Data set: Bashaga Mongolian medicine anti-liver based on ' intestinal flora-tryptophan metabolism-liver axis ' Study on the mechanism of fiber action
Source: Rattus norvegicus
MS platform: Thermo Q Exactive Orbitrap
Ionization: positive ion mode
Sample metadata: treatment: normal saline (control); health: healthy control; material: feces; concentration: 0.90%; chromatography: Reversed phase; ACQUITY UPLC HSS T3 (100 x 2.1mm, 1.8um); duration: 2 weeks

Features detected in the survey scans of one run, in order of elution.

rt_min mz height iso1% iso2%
0.11 199.9756 6.0e5 - -
0.11 270.3157 2.7e5 - -
0.14 176.9596 9.7e5 - -
0.22 107.9510 8.1e5 - -
0.25 146.9818 2.1e5 - -
0.32 411.3628 1.4e5 - -
0.32 409.3469 1.3e5 - -
0.51 159.9623 1.6e5 - -
0.54 143.9593 1.1e6 3 -
0.54 178.9909 5.2e5 - -
0.54 141.9531 2.2e5 - -
0.72 139.9824 4.6e5 - -
0.76 143.9593 1.1e6 - -
0.76 155.9749 1.1e6 - -
0.76 107.9510 8.0e5 - -
0.76 131.9301 7.9e5 - -
0.80 141.9532 2.7e5 - -
0.80 146.9817 1.3e5 - -
0.97 145.0096 8.7e5 - -
0.97 227.9445 3.9e5 - -
1.01 221.9310 1.4e6 - -
1.01 191.9897 1.1e6 - -
1.01 244.9471 9.9e5 - -
1.01 112.1126 8.7e5 - -
1.01 167.0130 8.4e5 - -
1.01 116.9887 7.0e5 - -
1.01 119.0306 6.8e5 - -
1.01 272.9421 6.1e5 - -
1.01 160.0457 5.8e5 - -
1.01 230.9278 5.7e5 - -
1.01 156.0507 5.6e5 - -
1.01 204.9284 5.0e5 - -
1.01 272.9030 3.1e5 - -
1.01 335.9115 2.6e5 - -
1.01 141.9553 2.3e5 - -
1.04 258.9638 1.8e6 - -
1.04 240.9533 1.7e6 - -
1.04 416.9164 1.7e6 39 -
1.04 245.9949 1.7e6 - -
1.04 372.9444 1.7e6 - -
1.04 263.0101 1.6e6 - -
1.04 174.0250 1.6e6 - -
1.04 125.0383 1.6e6 - -
1.04 124.0415 1.5e6 - -
1.04 302.9363 1.5e6 - -
1.04 468.9140 1.5e6 - -
1.04 269.9488 1.4e6 - -
1.04 120.9812 1.3e6 - -
1.04 470.9122 1.3e6 - -
1.04 149.0297 1.3e6 - -
1.04 270.9454 1.3e6 - -
1.04 330.9312 1.2e6 - -
1.04 382.9284 1.2e6 - -
1.04 214.9178 1.1e6 - -
1.04 284.9255 1.1e6 - -
1.04 184.9599 1.0e6 - -
1.04 124.0438 1.0e6 - -
1.04 306.9665 9.8e5 - -
1.04 469.9150 9.8e5 - -
1.04 248.9008 9.4e5 - -
1.04 260.0104 9.4e5 - -
1.04 262.0068 9.2e5 - -
1.04 398.9062 8.8e5 - -
1.04 332.9638 8.7e5 - -
1.04 305.9699 8.4e5 - -
1.04 214.0048 8.4e5 - -
1.04 162.9939 8.1e5 - -
1.04 192.9865 7.9e5 - -
1.04 246.9787 7.8e5 - -
1.04 149.9531 7.6e5 - -
1.04 230.8900 6.9e5 - -
1.04 111.0061 6.8e5 - -
1.04 257.9367 6.5e5 - -
1.04 214.9124 6.4e5 - -
1.04 129.9793 6.2e5 - -
1.04 484.8917 6.0e5 - -
1.04 204.9684 5.8e5 - -
1.04 309.9743 5.6e5 - -
1.04 114.0405 4.7e5 - -
1.04 170.0413 2.8e5 - -
1.04 220.9437 2.8e5 - -
1.04 290.9139 2.5e5 - -
1.04 124.0873 2.2e5 - -
1.08 258.9900 1.9e6 - -
1.08 129.1388 1.4e6 - -
1.08 110.0054 1.3e6 - -
1.08 183.9633 9.6e5 - -
1.08 318.9086 9.4e5 - -
1.08 249.9259 6.1e5 - -
1.08 200.1510 5.7e5 - -
1.08 147.1494 4.6e5 - -
1.08 300.8978 4.2e5 - -
1.08 259.9746 4.2e5 - -
1.11 317.1154 1.2e6 - -
1.11 131.1294 1.2e6 - -
1.11 215.0881 1.1e6 - -
1.11 205.1913 4.3e5 - -
1.11 114.1030 3.2e5 - -
1.11 301.1413 2.8e5 - -
1.15 239.1505 1.5e6 - -
1.15 168.0771 7.0e5 - -
1.15 218.1502 3.9e5 - -
1.15 170.0927 2.7e5 - -
1.15 275.1714 2.3e5 - -
1.18 189.1601 1.8e6 - -
1.18 182.0928 1.8e6 - -
1.18 309.1659 1.6e6 11 -
1.18 110.0718 7.1e5 - -
1.18 272.1972 6.1e5 - -
1.18 167.1182 4.8e5 - -
1.18 165.9833 1.3e5 - -
1.22 106.0505 1.6e6 - -
1.22 284.1368 4.6e5 - -
1.22 276.1558 3.4e5 - -
1.22 318.1300 3.3e5 - -
1.22 116.9724 1.5e5 - -
1.25 262.0495 2.0e6 - -
1.25 392.1667 1.0e6 - -
1.25 280.1297 4.0e5 - -
1.29 189.1349 2.0e6 - -
1.29 152.0709 2.0e6 - -
1.29 219.1705 1.5e6 - -
1.29 131.9301 1.4e6 - -
1.29 205.1550 1.3e6 - -
1.29 273.1447 1.3e6 - -
1.29 224.1132 1.2e6 - -
1.29 216.0635 1.2e6 - -
1.29 149.9406 1.1e6 - -
1.29 291.1554 1.0e6 - -
1.29 134.0603 9.6e5 - -
1.29 302.1350 8.9e5 - -
1.29 272.1244 8.6e5 - -
1.29 304.1507 7.9e5 - -
1.29 219.1343 6.9e5 - -
1.29 246.1565 6.6e5 - -
1.29 349.1608 6.3e5 - -
1.29 222.1350 5.6e5 - -
1.29 244.1296 5.4e5 - -
1.29 296.1344 5.2e5 - -
1.29 240.0980 5.1e5 - -
1.29 230.1867 5.0e5 - -
1.29 304.1612 4.9e5 - -
1.29 288.1193 4.5e5 - -
1.29 286.1764 4.3e5 - -
1.29 274.1514 4.3e5 - -
1.29 244.1406 4.1e5 - -
1.29 136.0971 4.0e5 - -
1.29 279.1553 3.9e5 - -
1.29 166.1077 3.8e5 - -
1.29 285.1561 3.6e5 - -
1.29 383.1236 3.3e5 - -
1.29 242.1866 3.2e5 - -
1.29 359.1564 3.1e5 - -
1.32 208.0307 2.0e6 - -
1.32 132.0658 2.0e6 - -
1.32 169.0974 1.9e6 - -
1.32 164.0921 1.9e6 - -
1.32 200.0445 1.9e6 - -
1.32 333.1660 1.8e6 - -
1.32 198.0856 1.8e6 - -
1.32 218.1026 1.7e6 - -
1.32 302.1714 1.7e6 - -
1.32 180.0869 1.6e6 - -
1.32 316.1031 1.5e6 - -
1.32 199.0254 1.5e6 - -
1.32 382.0435 1.5e6 - -
1.32 272.9636 1.4e6 - -
1.32 355.0326 1.3e6 - -
1.32 194.1027 1.3e6 - -
1.32 275.1605 1.3e6 - -
1.32 200.1761 1.3e6 - -
1.32 415.0538 1.3e6 - -
1.32 298.0970 1.2e6 - -
1.32 196.1084 1.2e6 - -
1.32 192.0557 1.2e6 - -
1.32 303.1554 1.2e6 - -
1.32 233.9824 1.1e6 - -
1.32 192.1233 1.1e6 - -
1.32 363.1764 1.1e6 - -
1.32 260.1972 1.1e6 - -
1.32 237.9566 1.1e6 - -
1.32 236.1132 1.0e6 - -
1.32 247.1656 9.7e5 - -
1.32 214.1189 9.7e5 - -
1.32 245.0771 9.3e5 - -
1.32 277.1398 9.1e5 - -
1.32 448.1930 9.1e5 - -
1.32 158.0815 8.8e5 - -
1.32 229.1551 8.8e5 - -
1.32 344.1456 8.2e5 - -
1.32 253.0006 8.1e5 - -
1.32 314.1349 8.0e5 - -
1.32 234.1087 7.9e5 - -
1.32 230.1027 7.8e5 - -
1.32 114.0555 7.7e5 - -
1.32 261.1448 7.6e5 - -
1.32 286.1401 7.6e5 - -
1.32 256.1659 7.5e5 - -
1.32 275.9933 7.2e5 - -
1.32 230.0775 7.1e5 - -
